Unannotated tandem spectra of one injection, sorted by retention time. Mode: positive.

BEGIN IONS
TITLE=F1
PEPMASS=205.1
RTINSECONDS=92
130.9 100
END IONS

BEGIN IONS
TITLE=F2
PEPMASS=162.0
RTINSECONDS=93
55.9 14
57.9 10
58.9 13
70.1 25
72.9 36
73.0 100
82.0 5
99.0 39
100.0 37
102.9 24
105.9 7
116.1 11
116.1 25
118.9 26
134.0 20
162.1 49
END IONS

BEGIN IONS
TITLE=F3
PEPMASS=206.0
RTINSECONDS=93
72.9 100
206.1 84
END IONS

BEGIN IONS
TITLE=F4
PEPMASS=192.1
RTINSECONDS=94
55.9 24
55.9 11
56.9 24
56.9 5
71.9 12
72.9 37
132.9 100
133.9 16
145.9 9
145.9 26
150.9 35
173.9 28
178.9 19
192.0 30
END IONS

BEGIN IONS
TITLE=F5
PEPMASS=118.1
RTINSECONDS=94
55.9 21
58.1 28
59.0 5
71.9 37
72.9 100
89.9 25
118.1 29
END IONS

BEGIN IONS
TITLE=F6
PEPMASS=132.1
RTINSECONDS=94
55.9 20
62.9 5
71.9 7
72.9 34
73.9 5
89.9 7
90.9 100
114.0 7
114.0 7
131.9 22
END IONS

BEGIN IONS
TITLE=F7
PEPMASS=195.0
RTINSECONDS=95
163.1 37
165.1 37
166.1 37
195.1 100
END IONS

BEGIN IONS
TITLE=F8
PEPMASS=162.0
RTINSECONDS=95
55.9 8
57.9 13
58.9 20
61.0 11
70.1 28
72.9 21
73.0 100
82.0 19
100.0 10
116.1 45
118.9 49
133.9 16
162.1 9
162.1 31
162.1 9
162.1 13
END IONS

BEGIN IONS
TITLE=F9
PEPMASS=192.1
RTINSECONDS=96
55.9 40
62.0 8
72.9 38
100.9 10
117.9 11
132.9 100
133.9 8
145.9 54
150.9 42
160.9 46
173.9 23
178.9 32
END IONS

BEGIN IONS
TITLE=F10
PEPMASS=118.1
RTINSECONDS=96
55.9 30
56.9 6
58.1 27
59.1 13
71.9 34
72.9 100
76.9 5
89.9 18
118.1 34
END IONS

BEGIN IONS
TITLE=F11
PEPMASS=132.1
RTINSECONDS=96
55.9 11
71.9 12
72.9 25
73.9 22
89.9 10
90.9 100
90.9 6
131.9 16
END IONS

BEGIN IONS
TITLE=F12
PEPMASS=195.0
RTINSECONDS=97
55.9 19
100.9 100
115.0 53
163.1 32
176.9 66
177.1 99
END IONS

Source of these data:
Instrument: ABI Sciex 5600 TripleTOF
Run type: standard
Sample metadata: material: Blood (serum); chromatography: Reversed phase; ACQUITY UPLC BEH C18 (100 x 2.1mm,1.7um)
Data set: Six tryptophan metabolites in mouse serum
